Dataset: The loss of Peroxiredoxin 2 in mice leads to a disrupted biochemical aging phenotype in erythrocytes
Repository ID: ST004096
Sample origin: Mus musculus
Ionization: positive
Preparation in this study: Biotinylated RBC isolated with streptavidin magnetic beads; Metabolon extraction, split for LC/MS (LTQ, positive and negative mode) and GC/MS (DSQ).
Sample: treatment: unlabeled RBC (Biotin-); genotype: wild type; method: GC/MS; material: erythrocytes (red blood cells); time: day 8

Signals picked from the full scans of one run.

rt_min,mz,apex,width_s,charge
4.73,82.8,1.5e5,2,-
4.73,60.0,1.2e5,3,-
4.73,61.1,9.7e4,2,-
4.73,126.3,8.2e4,2,-
4.73,91.0,7.9e4,1,-
4.73,193.1,7.9e4,2,-
4.73,64.2,7.7e4,1,-
4.73,269.2,6.3e4,1,-
4.74,88.8,8.4e4,2,-
4.74,66.8,7.3e4,2,-
4.74,131.5,7.0e4,2,-
4.74,218.1,2.5e5,1,1
4.74,131.0,2.4e5,1,-
4.74,133.2,2.3e5,1,-
4.74,191.1,2.3e5,2,-
4.74,114.0,2.2e5,1,-
4.74,66.0,2.0e5,1,-
4.74,189.3,1.8e5,2,-
4.74,114.6,1.7e5,2,-
4.74,188.2,1.6e5,2,-
4.74,192.2,1.5e5,5,-
4.74,101.1,1.4e5,2,-
4.74,145.6,1.3e5,2,-
4.74,132.1,1.1e5,2,-
4.74,101.7,1.0e5,2,-
4.74,145.1,1.0e5,3,-
4.74,127.9,8.2e4,1,-
4.75,94.1,2.2e5,2,-
4.75,87.9,1.3e5,3,-
4.75,119.0,1.2e5,1,-
4.75,267.1,1.0e5,3,-
4.75,102.2,9.6e4,1,-
4.75,51.1,7.6e4,3,-
4.75,71.8,3.0e5,2,-
4.76,146.7,2.3e5,2,-
4.77,68.1,2.1e5,1,-
4.77,96.3,1.3e5,2,-
4.77,95.2,7.4e4,2,-
4.77,98.9,6.0e4,1,-
4.78,281.1,2.0e5,2,-
4.78,96.1,1.0e5,3,-
4.81,281.3,9.2e4,2,-
4.81,193.2,6.2e4,2,-
4.82,209.1,1.1e5,3,-
4.83,191.3,9.3e4,2,-
4.83,86.2,7.6e4,2,-
4.83,190.8,6.3e4,3,-
4.85,54.2,1.9e5,2,-
4.85,76.0,1.6e5,2,-
4.85,58.1,8.3e4,3,-
4.85,78.4,5.8e4,1,-
4.85,91.1,2.7e5,1,1
4.85,70.0,2.6e5,1,-
4.85,57.1,2.0e5,1,-
4.85,61.1,1.8e5,1,-
4.85,89.1,1.6e5,1,-
4.85,79.2,1.4e5,1,-
4.85,66.1,1.4e5,2,-
4.85,107.0,1.3e5,1,-
4.85,90.2,1.1e5,1,-
4.85,146.5,1.1e5,3,-
4.85,80.0,9.0e4,2,-
4.85,53.1,9.0e4,2,-
4.85,193.0,8.4e4,3,-
4.86,154.1,2.3e5,2,-
4.86,169.1,1.5e5,1,-
4.86,96.1,7.6e4,2,-
4.87,100.0,7.0e4,3,-
4.87,154.3,6.8e4,3,-
4.87,116.0,1.0e5,1,-
4.88,142.1,1.9e5,2,-
4.88,206.4,1.5e5,3,-
4.88,115.2,7.7e4,1,-
4.88,188.2,3.0e5,1,1
4.88,203.2,2.0e5,1,-
4.88,56.1,1.8e5,1,-
4.88,88.1,6.7e4,1,-
4.88,71.1,1.2e5,3,-
4.91,145.3,2.0e5,2,-
4.91,100.2,1.9e5,1,-
4.91,177.2,1.9e5,1,-
4.91,130.5,1.3e5,2,-
4.91,87.2,1.3e5,1,-
4.91,94.8,8.6e4,2,-
4.91,178.2,8.2e4,1,-
4.91,81.3,7.9e4,1,-
4.91,143.5,7.5e4,1,-
4.91,119.1,7.2e4,1,-
4.91,282.1,6.8e4,1,-
4.91,85.2,6.5e4,1,-
4.91,78.0,6.2e4,2,-
4.91,131.1,2.9e5,1,-
4.91,86.1,2.9e5,1,-
4.91,133.0,2.7e5,1,-
4.91,80.6,2.7e5,1,1
4.91,116.9,2.0e5,1,-
4.91,57.1,1.5e5,1,-
4.91,132.1,1.3e5,1,-
4.91,175.3,1.2e5,2,-
4.91,130.2,1.0e5,2,-
4.91,193.2,8.9e4,4,-
4.91,55.1,8.6e4,1,-
4.91,68.3,7.5e4,1,-
4.91,67.1,6.6e4,2,-
4.91,202.8,6.6e4,1,-
4.92,100.8,2.8e5,2,-
4.92,79.0,5.9e4,1,-
4.93,190.8,1.1e5,2,-
4.93,120.2,7.0e4,2,-
4.93,115.1,6.0e4,1,-
4.95,209.1,8.5e4,5,-
4.95,71.6,8.3e4,2,-
4.97,145.9,5.8e4,2,-
4.98,218.2,8.8e4,1,-
4.98,84.0,5.8e4,4,-
4.99,280.8,9.5e4,2,-
5.00,95.0,6.8e4,1,-
5.00,187.7,2.1e5,2,-
5.00,86.0,8.7e4,1,-
5.00,100.1,7.8e4,3,-
5.00,190.2,5.9e4,4,-
5.01,144.1,1.5e5,1,-
5.01,131.1,1.4e5,2,-
5.01,59.1,1.2e5,3,-
5.01,189.2,1.0e5,2,-
5.01,58.2,9.3e4,1,-
5.01,56.1,8.0e4,2,-
5.01,71.2,6.9e4,4,-
5.01,70.1,6.8e4,3,-
5.01,203.5,6.1e4,1,-
5.01,170.1,7.5e4,2,-
5.02,120.1,8.0e4,4,-
5.03,356.1,2.5e5,1,-
5.03,354.3,1.3e5,1,-
5.03,206.6,1.2e5,3,-
5.03,357.1,1.2e5,1,1
5.03,192.2,1.2e5,6,-
5.03,193.1,9.6e4,2,-
5.03,266.2,8.8e4,2,-
5.03,250.9,7.4e4,2,-
5.03,216.1,7.1e4,1,-
5.05,116.0,1.0e5,2,-
5.07,283.2,7.0e4,1,-
5.08,158.1,1.8e5,1,-
5.08,100.1,1.1e5,2,-
5.09,86.2,2.1e5,2,-
5.10,216.2,2.3e5,1,1
5.10,188.2,2.3e5,2,-
5.10,69.1,1.9e5,2,-
5.10,117.1,5.9e4,2,-
5.10,231.2,1.5e5,1,1
5.10,59.1,1.2e5,2,-
5.10,131.0,9.5e4,2,-
5.12,355.2,9.3e4,2,-
5.12,133.3,6.9e4,3,-
5.12,84.2,6.6e4,1,-
5.12,192.2,1.4e5,3,-
5.12,66.0,7.6e4,4,-
5.12,204.3,7.6e4,1,-
5.12,145.8,6.9e4,2,-
5.13,193.1,1.1e5,2,-
5.13,68.8,9.3e4,2,-
5.13,170.1,7.7e4,4,-
5.14,96.2,6.4e4,4,-
5.15,206.6,1.5e5,2,-
5.15,145.5,8.4e4,1,-
5.16,193.2,7.4e4,1,1
5.17,146.7,2.9e5,2,-
5.18,133.0,7.3e4,2,-
5.18,149.3,6.8e4,2,-
5.19,282.1,6.5e4,1,-
5.21,72.3,2.3e5,3,-
5.21,96.0,7.8e4,3,-
5.21,68.7,7.0e4,2,-
5.21,192.1,2.5e5,2,-
5.21,242.2,1.6e5,1,-
5.21,193.0,6.9e4,2,-
5.22,100.0,1.5e5,1,-
5.22,58.2,7.8e4,2,-
5.22,209.1,1.1e5,2,1
5.23,56.2,6.6e4,5,-
5.23,190.7,6.0e4,4,-
5.24,191.2,1.3e5,3,-
5.24,116.3,7.1e4,2,-
5.24,117.1,1.5e5,1,-
5.24,145.2,6.9e4,2,-
5.25,71.2,7.1e4,1,-
5.26,170.2,6.1e4,3,-
5.27,55.2,7.4e4,2,-
5.27,205.7,6.7e4,2,-
5.27,191.4,1.0e5,2,-
5.27,146.0,8.6e4,2,-
5.28,187.8,1.1e5,3,-
5.29,146.5,7.9e4,1,-
5.30,283.4,6.4e4,2,-
5.30,281.1,2.5e5,1,-
5.30,282.2,1.1e5,1,-
5.31,51.2,8.8e4,2,-
5.31,105.1,2.8e5,1,-
5.31,188.2,2.4e5,1,-
